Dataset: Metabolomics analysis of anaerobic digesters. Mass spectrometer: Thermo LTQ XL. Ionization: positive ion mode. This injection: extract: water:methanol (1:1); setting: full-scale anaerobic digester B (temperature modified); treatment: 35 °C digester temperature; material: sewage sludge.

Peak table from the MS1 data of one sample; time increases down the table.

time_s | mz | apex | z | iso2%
191 | 111.066 | 1.0e4 | - | -
192 | 213.054 | 1.1e4 | - | -
193 | 69.044 | 2.3e5 | - | -
195 | 89.079 | 1.1e4 | - | -
196 | 137.041 | 1.4e4 | - | -
196 | 300.053 | 8.4e3 | - | -
197 | 159.043 | 9.9e4 | - | -
197 | 270.107 | 1.0e4 | - | -
200 | 79.989 | 3.3e5 | - | -
200 | 69.044 | 2.7e5 | - | -
200 | 60.044 | 2.3e5 | - | -
200 | 164.110 | 1.5e5 | - | -
200 | 175.020 | 1.2e4 | - | -
201 | 81.988 | 1.5e4 | - | -
201 | 141.032 | 8.3e3 | - | -
202 | 60.044 | 2.4e5 | - | -
202 | 268.098 | 2.8e4 | - | -
202 | 137.049 | 1.5e4 | - | -
202 | 200.902 | 1.2e4 | - | -
203 | 268.110 | 1.8e4 | - | -
203 | 252.115 | 1.0e4 | - | -
204 | 157.993 | 2.2e4 | - | -
204 | 321.131 | 1.1e4 | - | -
205 | 268.099 | 3.2e4 | - | -
205 | 159.027 | 9.3e3 | - | -
205 | 284.178 | 9.3e3 | - | -
206 | 79.989 | 3.4e5 | 1 | -
206 | 136.061 | 3.3e5 | - | -
206 | 179.972 | 1.5e4 | - | -
206 | 273.084 | 1.0e4 | - | -
206 | 69.044 | 2.9e5 | - | -
210 | 137.048 | 2.3e4 | - | -
210 | 391.284 | 1.1e4 | - | -
211 | 268.110 | 1.4e4 | - | -
213 | 163.017 | 3.4e4 | - | -
213 | 175.001 | 3.3e4 | - | -
213 | 165.113 | 9.8e3 | - | -
213 | 199.038 | 8.3e3 | - | -
216 | 79.989 | 3.2e5 | 1 | 6
216 | 287.116 | 5.7e4 | - | -
217 | 69.044 | 3.1e5 | - | -
217 | 64.015 | 2.8e5 | - | -
219 | 79.989 | 3.2e5 | 1 | -
220 | 164.110 | 1.5e5 | - | -
220 | 89.079 | 1.3e4 | - | -
221 | 59.060 | 1.3e5 | - | -
221 | 74.096 | 9.9e4 | - | -
221 | 70.048 | 1.0e4 | - | -
223 | 60.044 | 2.7e5 | - | -
223 | 64.015 | 2.4e5 | - | -
223 | 224.114 | 2.0e4 | - | -
224 | 69.044 | 3.0e5 | - | -
226 | 136.061 | 3.7e5 | - | -
226 | 79.989 | 2.7e5 | - | -
227 | 64.015 | 2.6e5 | - | -
227 | 138.049 | 1.4e5 | - | -
230 | 81.987 | 1.5e4 | - | -
230 | 358.367 | 9.4e3 | - | -
231 | 79.989 | 3.4e5 | - | -
231 | 225.054 | 4.8e4 | - | -
232 | 231.170 | 1.4e4 | - | -
232 | 111.066 | 1.1e4 | - | -
232 | 254.096 | 8.9e3 | - | -
233 | 138.042 | 2.3e4 | - | -
234 | 64.015 | 2.7e5 | 1 | -
234 | 118.086 | 9.2e3 | - | -
235 | 60.044 | 2.2e5 | - | -
235 | 268.098 | 1.4e4 | - | -
235 | 286.107 | 1.0e4 | - | -
236 | 130.159 | 9.8e4 | - | -
236 | 287.116 | 5.7e4 | - | -
236 | 272.100 | 1.4e4 | - | -
236 | 137.041 | 1.3e4 | - | -
236 | 64.015 | 2.4e5 | 1 | -
237 | 359.069 | 1.1e4 | - | -
240 | 73.039 | 8.5e3 | - | -
241 | 60.044 | 2.1e5 | - | -
241 | 59.060 | 1.2e5 | - | -
241 | 327.201 | 1.7e4 | - | -
242 | 69.044 | 2.8e5 | - | -
242 | 242.080 | 2.8e4 | - | -
242 | 291.048 | 1.9e4 | - | -
243 | 60.044 | 2.8e5 | - | -
243 | 111.066 | 1.2e4 | - | -
243 | 137.040 | 9.3e3 | - | -
244 | 114.091 | 1.4e4 | - | -
245 | 151.096 | 1.7e4 | - | -
246 | 124.087 | 9.3e3 | - | -
249 | 137.043 | 3.3e4 | - | -
249 | 286.119 | 1.7e4 | - | -
249 | 286.107 | 1.4e4 | - | -
249 | 123.091 | 1.1e4 | - | -
249 | 286.122 | 9.1e3 | - | -
249 | 203.139 | 9.0e3 | - | -
250 | 344.227 | 1.1e5 | - | -
250 | 159.043 | 8.8e4 | - | -
250 | 253.093 | 5.8e4 | - | -
251 | 111.066 | 9.6e3 | - | -
252 | 79.989 | 2.7e5 | - | -
252 | 64.015 | 2.5e5 | - | -
